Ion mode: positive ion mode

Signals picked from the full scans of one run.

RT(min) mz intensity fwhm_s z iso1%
17.61 637.636 4.7e1 6 - -
17.61 537.890 3.2e1 4 - -
17.61 129.987 2.8e1 19 - -
17.61 401.928 2.7e1 5 - -
17.61 555.541 2.5e1 3 - -
17.61 157.080 4.8e1 24 - -
17.61 670.625 4.1e1 7 - -
17.61 870.769 3.6e1 8 - -
17.61 528.551 1.7e1 3 - -
17.62 512.517 3.1e1 5 - -
17.63 1178.759 6.1e1 7 - -
17.63 802.769 5.1e1 7 - -
17.63 677.661 3.4e1 8 - -
17.64 734.784 4.6e1 6 - -
17.64 870.754 4.2e1 5 - -
17.64 1074.720 3.6e1 8 - -
17.64 1382.707 3.3e1 5 - -
17.64 877.825 3.1e1 10 - -
17.64 1450.690 2.4e1 8 - -
17.64 611.498 2.0e1 4 - -
17.65 1110.770 6.3e1 5 - -
17.65 741.872 5.0e1 5 - -
17.65 673.877 4.0e1 8 - -
17.65 684.620 3.0e1 4 - -
17.65 923.788 2.3e1 8 - -
17.65 1059.778 1.7e1 5 - -
17.66 535.482 4.1e1 4 - -
17.66 1081.786 3.4e1 4 - -
17.66 406.318 2.8e1 5 - -
17.66 1013.793 2.8e1 3 - -
17.66 1142.711 2.6e1 3 - -
17.66 393.285 2.2e1 6 - -
17.66 607.578 5.4e1 5 - -
17.66 628.568 4.5e1 3 - -
17.66 686.644 4.1e1 2 - -
17.66 1346.672 2.9e1 4 - -
17.66 1330.725 1.4e1 3 - -
17.66 143.068 1.3e1 5 - -
17.67 540.541 5.7e1 7 - -
17.67 496.465 4.1e1 5 - -
17.67 508.478 4.1e1 3 - -
17.67 809.858 4.1e1 3 - -
17.67 556.554 3.5e1 4 - -
17.67 639.654 2.8e1 5 - -
17.67 446.886 1.7e1 8 - -
17.68 658.608 6.3e1 9 - -
17.68 688.657 5.4e1 9 1 55
17.68 469.915 5.1e1 19 - -
17.68 551.522 4.4e1 4 - -
17.68 680.681 3.6e1 3 - -
17.68 561.494 3.1e1 5 - -
17.68 719.829 2.5e1 8 - -
17.68 478.438 1.6e1 6 - -
17.69 498.491 4.6e1 4 - -
17.69 642.577 4.6e1 7 - -
17.69 700.644 4.0e1 7 - -
17.69 694.707 3.8e1 2 - -
17.69 537.498 3.5e1 5 - -
17.69 673.880 3.1e1 7 - -
17.69 1149.797 2.3e1 4 - -
17.69 500.524 2.2e1 4 - -
17.69 693.698 2.0e1 8 - -
17.69 717.693 1.6e1 7 - -
17.70 595.582 6.4e1 7 - -
17.70 605.572 5.2e1 5 - -
17.70 1110.786 5.2e1 5 - -
17.70 603.546 4.3e1 10 - -
17.70 589.532 4.2e1 7 - -
17.70 572.497 3.7e1 10 - -
17.70 1382.745 2.5e1 4 - -
17.71 652.652 5.5e1 10 - -
17.71 567.556 5.4e1 8 - -
17.71 553.537 3.9e1 3 - -
17.71 965.599 2.8e1 8 1 54
17.71 447.900 2.4e1 3 - -
17.72 609.600 5.9e1 14 - -
17.72 413.263 4.2e1 5 - -
17.72 549.494 4.2e1 4 - -
17.72 523.485 4.1e1 10 - -
17.72 945.802 2.8e1 5 - -
17.72 531.444 2.2e1 3 - -
17.72 1074.736 2.2e1 4 - -
17.72 393.290 2.1e1 5 - -
17.72 583.593 3.9e1 3 - -
17.72 645.608 3.6e1 5 - -
17.72 716.690 3.5e1 6 - -
17.72 802.785 3.4e1 6 - -
17.72 533.472 3.1e1 7 - -
17.72 545.461 2.7e1 3 - -
17.72 669.590 2.2e1 3 - -
17.72 748.744 2.0e1 5 - -
17.72 1216.766 1.9e1 2 - -
17.73 619.586 5.4e1 8 - -
17.73 579.564 5.3e1 6 - -
17.73 651.648 4.4e1 6 - -
17.73 712.646 2.5e1 5 - -
17.73 516.448 1.9e1 5 - -
17.73 697.647 1.6e1 5 - -
17.73 457.317 1.4e1 2 - -
17.74 565.544 6.0e1 4 - -
17.74 525.511 3.3e1 4 - -
17.74 802.767 3.3e1 4 - -
17.74 714.663 3.1e1 8 - -
17.74 537.900 2.7e1 5 - -
17.74 730.728 2.6e1 4 - -
17.74 481.446 1.8e1 6 - -
17.75 546.495 5.2e1 15 - -
17.75 421.325 3.6e1 3 - -
17.75 478.421 1.7e1 4 - -
17.76 656.606 5.6e1 3 - -
17.76 563.524 5.0e1 10 - -
17.76 685.422 4.3e1 5 - -
17.76 625.629 3.9e1 5 - -
17.76 639.638 3.9e1 3 - -
17.76 809.848 3.2e1 3 - -
17.76 401.939 2.8e1 4 - -
17.76 530.830 1.8e1 4 - -
17.76 456.441 1.2e1 5 - -
17.77 588.543 6.4e1 6 - -
17.77 567.565 5.6e1 5 - -
17.77 577.532 4.6e1 11 - -
17.77 542.552 4.2e1 5 - -
17.77 532.477 3.7e1 14 - -
17.77 570.464 3.1e1 5 - -
17.77 509.474 3.0e1 5 - -
17.77 652.657 5.8e1 4 - -
17.77 605.580 5.3e1 5 - -
17.77 577.543 4.7e1 6 - -
17.77 690.676 4.6e1 4 - -
17.77 510.493 4.5e1 7 - -
17.77 535.492 4.4e1 6 - -
17.77 561.510 3.4e1 4 - -
17.77 493.438 2.0e1 8 - -
17.78 560.509 5.4e1 4 - -
17.78 661.629 4.1e1 7 - -
17.78 700.653 3.8e1 3 - -
17.78 763.502 1.9e1 3 - -
17.79 553.534 5.6e1 3 - -
17.79 642.586 5.1e1 7 - -
17.79 105.954 4.5e1 5 - -
17.79 520.473 4.4e1 13 - -
17.80 651.634 4.6e1 4 - -
17.80 689.644 3.6e1 6 - -
17.82 103.505 5.8e1 2 - -
17.83 183.964 4.9e1 4 - -
17.83 475.721 3.0e1 4 - -
17.84 165.984 6.3e1 4 - -
17.84 246.861 4.2e1 4 - -
17.84 127.964 3.3e1 4 - -
17.84 215.892 1.5e1 4 - -
17.85 114.966 5.0e1 4 - -
17.85 239.889 4.5e1 4 - -
17.85 178.985 2.6e1 4 - -
17.86 138.969 3.5e1 3 - -
17.86 158.001 3.5e1 4 - -
17.86 110.517 3.1e1 3 - -
17.86 390.798 1.2e1 3 - -
17.87 446.716 1.9e1 4 - -
17.87 170.978 1.8e1 6 - -
17.87 152.996 1.5e1 3 - -
17.88 125.963 2.9e1 7 - -
17.88 139.920 2.9e1 4 - -
17.88 174.953 5.5e1 3 - -
17.88 407.779 1.6e1 4 - -
17.89 294.858 5.5e1 3 - -
17.89 265.864 2.0e1 4 - -
17.89 382.776 1.2e1 4 - -
17.90 156.962 4.7e1 4 - -
17.90 301.887 2.5e1 4 - -
17.90 103.949 1.3e1 6 - -
17.91 299.898 5.2e1 3 - -
17.91 320.867 5.1e1 3 - -
17.91 358.801 3.2e1 3 - -
17.91 187.960 2.4e1 4 - -
17.91 108.960 1.7e1 5 - -
17.92 363.784 3.9e1 5 - -
17.92 110.517 3.4e1 13 - -
17.92 277.863 2.8e1 2 - -
17.92 117.934 2.8e1 7 - -
17.92 151.949 2.7e1 3 - -
17.92 204.964 1.3e1 4 - -
17.93 408.777 5.9e1 5 - -
17.93 184.973 4.7e1 6 - -
17.93 143.955 3.9e1 9 - -
17.94 110.520 3.6e1 5 - -
17.94 127.452 2.2e1 5 - -
17.94 102.021 1.1e1 5 - -
17.94 500.733 2.8e1 4 - -
17.94 129.953 2.4e1 3 - -
17.94 243.888 1.9e1 4 - -
17.95 414.741 5.8e1 3 - -
17.95 171.989 5.7e1 15 - -
17.96 145.931 5.4e1 4 - -
17.96 304.880 3.1e1 3 - -
17.96 185.917 2.6e1 5 - -
17.96 477.728 1.1e1 2 - -
17.96 173.945 1.0e1 4 - -
17.97 310.840 4.3e1 4 - -
17.97 457.752 1.8e1 9 - -
17.97 507.707 1.4e1 6 - -
